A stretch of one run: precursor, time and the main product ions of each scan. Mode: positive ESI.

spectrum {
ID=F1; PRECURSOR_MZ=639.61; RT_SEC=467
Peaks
- 70.73	100
- 341.21	82
- 147.13	19
- 342.21	17
- 243.87	13
- 130.22	12
- 266.87	12
- 158.09	10
- 130.23	10
- 91.53	10
- 392.57	9
- 86.62	9
- 56.83	8
- 202.92	7
- 84.58	7
- 156.08	6
- 129.28	5
- 350.25	5
}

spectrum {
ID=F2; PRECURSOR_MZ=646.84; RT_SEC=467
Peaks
- 70.73	100
- 225.87	56
- 473.56	42
- 86.62	23
- 84.58	14
- 115.37	14
- 644.81	11
- 197.94	9
- 211.88	9
- 474.58	8
- 316.08	8
- 210.93	8
- 355.27	7
- 72.73	6
- 183.02	6
- 244.85	6
- 325.12	5
- 101.46	5
}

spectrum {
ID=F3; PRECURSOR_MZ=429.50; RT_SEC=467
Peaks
- 70.73	100
- 72.73	98
- 283.91	45
- 155.09	36
- 185.98	33
- 86.62	32
- 148.11	31
- 84.58	30
- 127.28	24
- 102.44	19
- 141.20	13
- 169.03	11
- 255.87	10
- 55.84	10
- 130.22	8
- 198.92	7
- 74.69	7
- 369.43	7
}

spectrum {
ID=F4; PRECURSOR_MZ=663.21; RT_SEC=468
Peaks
- 244.85	100
- 70.73	76
- 72.73	75
- 86.62	20
- 245.86	19
- 386.59	17
- 296.98	15
- 414.86	14
- 300.99	12
- 368.44	12
- 136.20	12
- 396.67	11
- 282.93	8
- 120.32	8
- 73.72	8
- 186.96	8
- 155.12	7
- 129.28	7
}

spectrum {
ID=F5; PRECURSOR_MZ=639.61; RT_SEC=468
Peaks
- 341.21	100
- 70.73	96
- 243.87	24
- 392.57	23
- 342.22	20
- 130.22	16
- 86.62	13
- 158.09	12
- 91.53	12
- 147.13	11
- 120.32	11
- 266.87	10
- 185.95	9
- 202.92	9
- 119.32	9
- 130.23	8
- 328.12	8
- 84.58	6
}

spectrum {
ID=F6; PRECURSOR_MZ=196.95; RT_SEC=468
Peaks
- 130.23	100
- 70.73	44
- 155.07	42
- 102.43	33
- 154.08	25
- 62.75	19
- 115.33	18
- 180.96	17
- 87.52	16
- 91.53	16
- 118.32	16
- 109.40	16
- 156.07	15
- 182.95	15
- 73.62	15
- 78.64	15
- 79.64	15
- 145.15	15
}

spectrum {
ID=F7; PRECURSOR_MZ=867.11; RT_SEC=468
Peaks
- 647.84	100
- 155.09	73
- 70.73	46
- 283.91	39
- 127.28	34
- 648.87	26
- 867.11	17
- 185.98	16
- 397.66	16
- 72.73	15
- 213.89	14
- 141.20	12
- 86.62	12
- 614.09	12
- 715.56	9
- 156.09	8
- 255.87	8
- 497.95	8
}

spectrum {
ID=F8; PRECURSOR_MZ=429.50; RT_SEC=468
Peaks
- 70.73	100
- 72.73	87
- 185.98	40
- 283.91	40
- 84.58	35
- 86.62	29
- 148.11	26
- 127.28	24
- 155.09	23
- 55.84	22
- 102.44	18
- 141.20	14
- 130.22	13
- 169.03	11
- 397.66	9
- 87.57	6
- 74.69	6
- 284.92	6
}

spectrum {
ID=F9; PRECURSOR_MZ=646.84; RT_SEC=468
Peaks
- 70.73	100
- 473.56	35
- 86.62	24
- 225.87	23
- 183.02	12
- 644.81	12
- 211.88	12
- 115.37	9
- 84.58	9
- 244.85	9
- 167.02	8
- 72.73	8
- 355.27	8
- 474.58	7
- 210.93	6
- 325.12	6
- 316.08	6
- 136.20	6
}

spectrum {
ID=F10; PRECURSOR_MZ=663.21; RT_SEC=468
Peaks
- 72.73	100
- 70.73	80
- 244.86	77
- 86.62	34
- 282.92	23
- 84.58	22
- 245.86	17
- 386.59	16
- 87.57	16
- 300.98	15
- 155.13	14
- 129.28	13
- 396.67	12
- 351.29	11
- 414.86	10
- 368.44	9
- 136.20	9
- 213.89	8
}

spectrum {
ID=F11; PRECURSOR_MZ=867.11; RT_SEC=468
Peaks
- 647.84	100
- 155.09	86
- 283.91	54
- 70.73	48
- 127.28	46
- 648.87	27
- 185.98	24
- 72.72	19
- 867.11	17
- 213.89	16
- 397.66	16
- 86.62	16
- 497.95	11
- 614.09	11
- 102.44	11
- 715.56	11
- 255.87	10
- 141.20	8
}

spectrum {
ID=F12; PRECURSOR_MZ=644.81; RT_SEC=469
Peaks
- 70.73	100
- 86.62	38
- 644.81	27
- 473.56	19
- 225.87	16
- 316.08	15
- 211.88	13
- 325.12	12
- 244.85	12
- 183.02	11
- 167.02	10
- 115.37	10
- 529.45	8
- 210.93	8
- 136.20	8
- 120.32	7
- 84.58	7
- 194.90	7
}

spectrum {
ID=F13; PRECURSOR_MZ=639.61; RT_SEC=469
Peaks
- 341.21	100
- 70.73	69
- 243.87	27
- 266.87	18
- 342.22	18
- 130.23	14
- 147.13	14
- 158.09	12
- 130.22	12
- 56.83	12
- 202.92	10
- 120.32	8
- 192.93	8
- 194.94	8
- 228.91	7
- 84.58	7
- 91.53	5
- 174.99	5
}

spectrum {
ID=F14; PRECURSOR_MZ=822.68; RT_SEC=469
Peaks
- 70.73	100
- 530.49	53
- 72.73	38
- 183.02	30
- 312.07	27
- 600.82	27
- 216.89	27
- 159.06	18
- 86.62	15
- 318.07	14
- 601.85	11
- 531.51	9
- 186.93	8
- 419.86	8
- 212.87	8
- 210.93	7
- 383.52	7
- 582.45	6
}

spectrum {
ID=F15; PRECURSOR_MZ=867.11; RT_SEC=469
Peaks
- 647.84	100
- 155.09	92
- 70.73	50
- 283.91	49
- 127.28	48
- 648.87	35
- 397.66	20
- 185.98	19
- 72.73	18
- 867.11	18
- 213.89	17
- 141.20	13
- 86.62	13
- 102.44	9
- 614.09	9
- 255.87	9
- 715.56	9
- 156.09	8
}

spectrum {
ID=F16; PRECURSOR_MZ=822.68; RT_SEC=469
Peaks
- 70.73	100
- 530.49	67
- 600.82	46
- 312.07	41
- 72.73	41
- 183.02	35
- 216.89	31
- 318.07	26
- 531.51	20
- 210.93	17
- 86.62	17
- 159.06	14
- 293.99	12
- 601.85	11
- 822.67	10
- 313.08	9
- 497.95	9
- 184.02	7
}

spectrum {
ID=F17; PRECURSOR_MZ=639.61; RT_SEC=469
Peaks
- 341.21	100
- 70.73	83
- 243.87	25
- 147.13	21
- 342.21	16
- 158.09	12
- 130.22	12
- 130.23	12
- 266.87	11
- 86.62	11
- 91.53	10
- 56.83	8
- 294.93	8
- 120.32	8
- 392.57	7
- 185.95	6
- 164.04	6
- 328.12	5
}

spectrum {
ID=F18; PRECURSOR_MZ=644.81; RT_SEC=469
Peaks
- 70.73	100
- 86.62	28
- 644.81	18
- 244.85	13
- 473.57	12
- 136.20	10
- 225.87	10
- 316.08	10
- 210.93	9
- 211.88	9
- 84.58	9
- 183.02	9
- 529.46	7
- 325.12	7
- 167.02	7
- 87.57	5
- 72.73	5
- 101.46	5
}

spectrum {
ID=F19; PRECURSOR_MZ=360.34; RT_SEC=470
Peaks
- 228.91	100
- 70.73	93
- 104.42	50
- 229.91	9
- 200.91	9
- 61.75	9
- 86.62	8
- 216.90	8
- 56.83	7
- 169.01	5
- 228.85	5
- 116.34	5
- 180.98	4
- 120.32	3
- 71.72	3
- 196.89	2
- 214.86	2
- 132.26	2
}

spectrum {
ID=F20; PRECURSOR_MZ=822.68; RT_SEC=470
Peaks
- 70.73	100
- 530.49	54
- 216.89	43
- 183.02	42
- 72.73	38
- 600.82	36
- 159.06	26
- 312.07	25
- 531.51	14
- 601.84	13
- 318.07	13
- 86.62	12
- 186.93	11
- 822.68	9
- 212.87	9
- 210.93	8
- 74.69	8
- 171.04	7
}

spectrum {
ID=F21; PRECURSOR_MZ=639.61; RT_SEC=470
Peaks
- 341.21	100
- 70.73	76
- 147.13	22
- 342.21	16
- 243.87	16
- 130.22	16
- 392.57	11
- 130.23	10
- 266.87	9
- 202.92	9
- 91.53	8
- 158.09	8
- 328.12	7
- 120.32	7
- 86.62	6
- 126.25	6
- 84.58	6
- 174.99	6
}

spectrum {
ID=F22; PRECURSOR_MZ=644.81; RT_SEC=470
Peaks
- 70.73	100
- 86.62	40
- 244.85	32
- 644.81	24
- 473.56	18
- 183.02	12
- 211.88	12
- 125.28	12
- 136.20	12
- 529.45	12
- 87.57	12
- 316.08	10
- 325.12	9
- 167.02	8
- 120.32	8
- 225.88	7
- 185.03	7
- 194.90	6
}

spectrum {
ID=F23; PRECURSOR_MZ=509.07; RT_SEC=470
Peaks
- 70.73	100
- 120.32	49
- 180.98	35
- 392.57	31
- 56.83	30
- 244.84	26
- 116.34	25
- 262.89	23
- 328.12	21
- 254.86	20
- 125.27	19
- 444.18	13
- 72.73	12
- 509.07	12
- 130.23	10
- 226.87	10
- 84.62	10
- 110.39	9
}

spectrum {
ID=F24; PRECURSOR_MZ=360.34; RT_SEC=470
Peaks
- 228.91	100
- 70.73	53
- 104.42	38
- 229.91	10
- 200.91	8
- 216.90	7
- 56.83	6
- 86.62	6
- 228.85	5
- 61.75	4
- 180.98	3
- 116.34	3
- 169.01	3
- 120.32	2
- 196.89	2
}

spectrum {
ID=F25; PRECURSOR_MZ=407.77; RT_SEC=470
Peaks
- 70.73	100
- 72.73	29
- 183.02	23
- 216.89	19
- 74.69	13
- 159.06	12
- 210.93	11
- 86.62	8
- 186.93	7
- 55.84	5
- 71.72	4
- 70.69	4
- 217.89	3
- 184.02	3
- 129.28	3
- 84.62	3
- 214.92	2
- 196.95	2
}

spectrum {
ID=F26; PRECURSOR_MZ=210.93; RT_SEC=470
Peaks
- 70.73	100
- 210.93	42
- 183.02	20
- 86.62	18
- 114.38	15
- 154.09	11
- 71.72	8
- 127.27	7
- 155.09	6
- 138.24	6
- 155.16	5
- 193.95	4
- 125.27	4
- 123.75	4
- 126.24	4
- 84.62	3
- 182.97	3
- 106.31	3
}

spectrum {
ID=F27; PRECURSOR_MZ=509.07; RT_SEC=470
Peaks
- 70.73	100
- 120.32	44
- 180.98	40
- 244.84	36
- 392.57	28
- 116.34	26
- 56.83	25
- 125.28	24
- 262.89	21
- 226.87	19
- 254.86	16
- 509.07	14
- 328.12	14
- 153.12	14
- 86.62	13
- 444.18	10
- 130.23	10
- 299.96	9
}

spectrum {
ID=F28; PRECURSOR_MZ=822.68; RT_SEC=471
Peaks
- 70.73	100
- 312.07	63
- 216.89	61
- 183.02	57
- 530.49	50
- 600.82	40
- 72.73	35
- 318.07	30
- 210.93	24
- 159.06	20
- 822.68	16
- 293.99	13
- 601.84	12
- 186.93	12
- 531.51	11
- 86.62	11
- 285.93	10
- 313.08	8
}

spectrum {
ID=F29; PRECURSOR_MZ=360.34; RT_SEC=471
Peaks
- 70.73	100
- 228.91	91
- 104.42	39
- 61.75	12
- 86.62	9
- 56.83	9
- 229.91	8
- 200.92	6
- 169.01	5
- 216.90	5
- 228.85	4
- 116.34	4
- 180.98	4
- 183.02	3
- 132.26	3
- 120.32	2
- 196.89	2
- 105.42	2
}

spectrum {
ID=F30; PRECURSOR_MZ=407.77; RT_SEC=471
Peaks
- 70.73	100
- 72.73	30
- 216.89	19
- 183.02	16
- 159.06	9
- 210.93	9
- 74.69	8
- 86.62	7
- 186.93	7
- 71.72	5
- 214.91	4
- 55.84	3
- 312.07	3
- 198.92	3
- 171.04	3
- 217.89	2
- 196.95	2
- 116.34	2
}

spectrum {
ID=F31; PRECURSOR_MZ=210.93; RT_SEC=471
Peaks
- 70.73	100
- 210.93	34
- 86.62	18
- 154.09	11
- 183.02	10
- 114.38	7
- 155.16	6
- 138.24	6
- 98.48	5
- 155.09	4
- 153.08	3
- 193.95	3
- 98.47	2
- 57.79	2
}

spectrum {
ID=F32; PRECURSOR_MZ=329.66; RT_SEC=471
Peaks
- 70.73	100
- 86.62	12
- 120.32	11
- 84.62	10
- 127.28	9
- 130.25	6
- 103.43	6
- 72.73	5
- 71.72	4
- 216.90	4
- 183.02	4
- 69.74	3
- 147.17	3
- 98.51	3
- 110.39	3
- 105.40	3
- 92.53	3
- 129.28	2
}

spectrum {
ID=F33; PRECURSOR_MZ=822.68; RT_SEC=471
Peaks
- 70.73	100
- 312.07	83
- 216.89	73
- 183.02	62
- 530.49	49
- 72.73	42
- 318.07	42
- 600.82	41
- 210.93	28
- 159.06	26
- 822.68	22
- 293.99	20
- 285.93	16
- 186.93	15
- 531.51	14
- 86.62	13
- 601.85	12
- 313.08	10
}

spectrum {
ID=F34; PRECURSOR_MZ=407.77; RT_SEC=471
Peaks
- 70.73	100
- 72.73	32
- 183.02	21
- 216.89	19
- 86.62	11
- 210.93	11
- 74.69	11
- 159.06	10
- 186.93	8
- 71.72	7
- 55.84	4
- 70.69	3
- 198.92	3
- 294.00	3
- 184.02	3
- 196.95	3
- 214.91	3
- 171.04	3
}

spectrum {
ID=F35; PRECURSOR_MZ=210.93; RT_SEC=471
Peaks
- 70.73	100
- 210.93	44
- 183.02	25
- 154.09	19
- 86.62	15
- 138.24	12
- 114.38	6
- 71.72	4
- 137.19	4
- 127.27	4
- 155.16	4
- 153.08	3
- 193.95	3
- 98.48	3
- 155.09	2
}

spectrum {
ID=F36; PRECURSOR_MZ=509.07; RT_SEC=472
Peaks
- 70.73	100
- 180.98	55
- 120.32	39
- 56.83	34
- 116.34	32
- 392.57	31
- 125.28	30
- 244.84	26
- 226.87	22
- 444.18	18
- 262.89	17
- 328.12	17
- 254.86	17
- 216.87	14
- 86.62	14
- 153.12	13
- 299.97	13
- 244.87	12
}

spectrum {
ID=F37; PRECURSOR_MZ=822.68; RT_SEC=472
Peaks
- 70.73	100
- 312.07	91
- 216.89	80
- 183.02	69
- 530.49	62
- 600.82	62
- 72.73	45
- 318.07	42
- 159.06	31
- 822.67	30
- 210.93	29
- 293.99	25
- 531.51	17
- 285.93	16
- 601.85	16
- 86.62	16
- 186.93	14
- 313.08	14
}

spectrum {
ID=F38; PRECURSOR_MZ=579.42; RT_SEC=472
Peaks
- 110.39	100
- 210.93	53
- 70.73	50
- 178.03	40
- 250.89	35
- 222.92	33
- 116.34	21
- 326.15	20
- 86.62	19
- 579.42	12
- 95.50	12
- 183.02	11
- 462.46	9
- 228.91	8
- 211.93	6
- 327.16	5
- 251.90	4
- 83.61	4
}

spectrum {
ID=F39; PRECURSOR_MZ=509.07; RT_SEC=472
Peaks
- 70.73	100
- 120.32	59
- 180.98	48
- 125.28	35
- 116.34	32
- 244.84	30
- 392.57	29
- 56.83	26
- 262.89	24
- 328.12	23
- 444.18	21
- 226.87	18
- 130.23	14
- 509.07	14
- 244.87	14
- 216.87	12
- 253.87	12
- 299.97	11
}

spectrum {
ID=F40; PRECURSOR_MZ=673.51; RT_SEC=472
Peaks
- 70.73	100
- 86.62	43
- 673.51	35
- 557.98	35
- 183.02	25
- 98.48	16
- 210.93	15
- 559.00	15
- 147.13	9
- 459.40	8
- 247.86	8
- 84.58	8
- 130.22	7
- 126.25	7
- 308.06	6
- 243.87	5
- 421.98	4
- 71.72	4
}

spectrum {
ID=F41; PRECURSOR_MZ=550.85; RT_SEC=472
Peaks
- 70.73	100
- 285.97	70
- 136.20	51
- 210.93	32
- 183.02	27
- 86.62	16
- 72.73	14
- 234.89	10
- 188.97	9
- 286.97	7
- 137.20	6
- 84.58	5
- 119.30	4
- 71.72	4
- 262.89	4
- 91.53	4
- 320.07	4
- 129.28	4
}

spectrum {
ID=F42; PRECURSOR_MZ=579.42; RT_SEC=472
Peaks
- 110.39	100
- 210.93	86
- 250.89	74
- 222.92	69
- 70.73	57
- 326.15	37
- 178.03	32
- 183.02	31
- 579.42	29
- 116.34	29
- 86.62	19
- 228.91	12
- 211.93	11
- 95.50	11
- 251.89	8
- 462.46	7
- 223.92	7
- 138.18	7
}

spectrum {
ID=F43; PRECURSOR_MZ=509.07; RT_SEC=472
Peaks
- 70.73	100
- 120.32	61
- 180.98	53
- 244.84	41
- 116.34	38
- 125.28	32
- 56.83	32
- 392.57	31
- 262.89	22
- 328.12	16
- 254.86	14
- 216.87	13
- 299.97	12
- 244.87	12
- 509.07	12
- 86.62	12
- 444.18	11
- 226.87	11
}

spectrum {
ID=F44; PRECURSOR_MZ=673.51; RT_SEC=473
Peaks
- 70.73	100
- 557.98	43
- 86.62	33
- 673.51	30
- 183.02	28
- 210.93	24
- 98.48	20
- 130.22	14
- 559.00	10
- 126.25	9
- 147.13	8
- 308.06	7
- 459.39	7
- 247.87	5
- 71.72	5
- 194.94	5
- 524.42	4
- 211.93	4
}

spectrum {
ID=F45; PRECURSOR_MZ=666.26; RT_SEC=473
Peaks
- 70.73	100
- 356.25	50
- 206.89	26
- 442.14	23
- 56.83	23
- 86.62	18
- 232.88	16
- 180.98	15
- 666.27	14
- 528.39	13
- 190.92	13
- 84.58	11
- 374.39	10
- 120.29	9
- 341.21	8
- 153.12	8
- 72.72	8
- 436.08	7
}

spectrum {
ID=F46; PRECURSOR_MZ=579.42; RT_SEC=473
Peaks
- 110.39	100
- 210.93	80
- 250.89	75
- 222.92	60
- 70.73	59
- 326.15	36
- 183.02	28
- 178.03	26
- 116.34	25
- 579.42	24
- 86.62	23
- 228.91	13
- 95.50	10
- 462.46	9
- 111.39	8
- 327.16	7
- 211.93	7
- 251.90	7
}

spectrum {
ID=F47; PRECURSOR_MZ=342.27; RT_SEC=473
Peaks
- 70.73	100
- 228.91	81
- 86.62	33
- 229.91	11
- 69.74	7
- 183.02	7
- 71.72	4
- 127.28	3
- 98.48	3
- 210.93	2
}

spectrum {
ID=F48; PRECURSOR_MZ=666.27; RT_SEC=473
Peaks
- 70.73	100
- 356.25	59
- 86.62	27
- 232.88	23
- 442.14	20
- 180.98	20
- 206.89	19
- 84.58	18
- 56.83	17
- 190.92	13
- 666.27	12
- 374.39	12
- 260.87	11
- 208.88	11
- 169.07	10
- 163.05	9
- 357.26	9
- 120.29	9
}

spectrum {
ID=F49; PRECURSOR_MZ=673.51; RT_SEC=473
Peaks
- 70.73	100
- 557.98	51
- 673.51	37
- 86.62	37
- 183.02	28
- 210.93	25
- 98.48	17
- 559.00	15
- 126.25	14
- 130.22	12
- 459.40	10
- 147.13	10
- 308.06	8
- 71.72	7
- 127.28	6
- 524.42	6
- 110.39	6
- 84.58	5
}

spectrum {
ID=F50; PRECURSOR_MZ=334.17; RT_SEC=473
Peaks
- 70.73	100
- 86.62	36
- 110.39	18
- 156.08	17
- 84.58	9
- 120.32	8
- 130.22	7
- 183.02	7
- 127.28	5
- 98.48	5
- 74.69	5
- 56.83	4
- 126.25	4
- 71.72	3
- 101.46	3
- 83.61	3
- 194.94	3
- 93.51	3
}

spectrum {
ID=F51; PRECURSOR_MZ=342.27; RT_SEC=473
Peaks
- 228.91	100
- 70.73	63
- 86.62	25
- 229.91	9
- 183.02	8
- 210.93	5
- 71.72	3
- 69.74	3
- 127.28	3
- 155.09	2
}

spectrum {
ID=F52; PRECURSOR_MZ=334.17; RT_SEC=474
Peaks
- 70.73	100
- 86.62	28
- 156.08	21
- 110.39	18
- 84.58	15
- 127.28	11
- 130.22	8
- 120.32	8
- 183.02	7
- 74.69	6
- 98.48	6
- 56.83	5
- 126.25	4
- 103.43	4
- 71.72	3
- 69.74	3
- 210.92	3
- 83.61	3
}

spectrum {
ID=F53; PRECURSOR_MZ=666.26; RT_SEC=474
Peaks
- 70.73	100
- 356.25	54
- 180.98	27
- 84.58	24
- 86.62	24
- 56.83	22
- 442.14	21
- 206.89	20
- 190.92	13
- 232.88	13
- 153.12	11
- 528.38	11
- 666.27	11
- 120.29	10
- 357.26	10
- 600.82	9
- 169.07	9
- 470.49	8
}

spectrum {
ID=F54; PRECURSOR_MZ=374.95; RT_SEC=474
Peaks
- 70.73	100
- 167.02	32
- 243.91	24
- 84.58	22
- 56.83	18
- 184.95	17
- 120.32	14
- 216.90	14
- 61.75	12
- 147.17	11
- 104.42	10
- 102.44	9
- 84.62	9
- 129.28	8
- 86.62	7
- 130.25	7
- 71.72	6
- 94.52	5
}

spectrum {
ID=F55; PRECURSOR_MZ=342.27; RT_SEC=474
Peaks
- 228.91	100
- 70.73	67
- 86.62	31
- 183.02	9
- 229.91	8
- 210.93	5
- 69.74	4
- 127.28	3
- 71.72	3
- 155.09	2
- 126.25	2
}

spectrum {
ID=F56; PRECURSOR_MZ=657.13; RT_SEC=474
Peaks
- 243.87	100
- 70.73	75
- 72.73	16
- 169.07	16
- 196.95	15
- 86.62	14
- 130.22	12
- 147.13	12
- 244.87	11
- 441.16	9
- 310.08	9
- 212.94	9
- 185.03	7
- 409.85	4
- 170.06	3
- 442.18	2
- 183.02	2
- 210.93	2
}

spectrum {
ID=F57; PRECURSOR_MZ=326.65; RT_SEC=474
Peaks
- 70.73	100
- 72.73	36
- 86.62	29
- 147.13	11
- 169.07	9
- 130.22	7
- 185.03	6
- 84.58	6
- 55.84	6
- 71.72	5
- 243.87	4
- 73.72	3
- 212.94	2
- 183.02	2
- 226.86	2
}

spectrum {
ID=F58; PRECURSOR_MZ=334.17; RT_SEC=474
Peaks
- 70.73	100
- 86.62	26
- 110.39	17
- 156.08	16
- 84.58	11
- 127.28	11
- 130.22	9
- 120.32	6
- 98.48	6
- 71.72	5
- 183.02	5
- 56.83	4
- 69.74	4
- 126.25	4
- 74.69	4
- 83.61	3
- 103.43	3
- 194.94	2
}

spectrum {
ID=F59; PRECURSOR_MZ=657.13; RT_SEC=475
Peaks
- 243.87	100
- 70.73	36
- 196.95	20
- 244.87	18
- 310.08	18
- 169.07	14
- 212.94	12
- 86.62	8
- 72.73	7
- 147.13	7
- 441.16	6
- 185.03	6
- 130.22	5
- 409.85	3
- 311.09	3
- 197.95	2
- 381.60	2
}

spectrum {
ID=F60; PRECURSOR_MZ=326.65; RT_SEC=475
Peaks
- 70.73	100
- 72.73	43
- 86.62	27
- 147.13	10
- 169.07	10
- 130.22	9
- 84.58	7
- 185.03	7
- 55.84	6
- 71.72	5
- 243.87	4
- 73.72	2
- 212.94	2
- 87.61	2
- 183.02	2
}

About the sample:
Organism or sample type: Pseudomonas aeruginosa
Acquired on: timsTOF Pro
Method: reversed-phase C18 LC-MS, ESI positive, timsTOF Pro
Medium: LB medium
Material: bacterial cell pellet
Extract: methanol
Time: grown to OD600 about 2
Strain: isolate MHH16050
Title: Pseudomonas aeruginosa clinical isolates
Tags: Pseudomonas aeruginosa
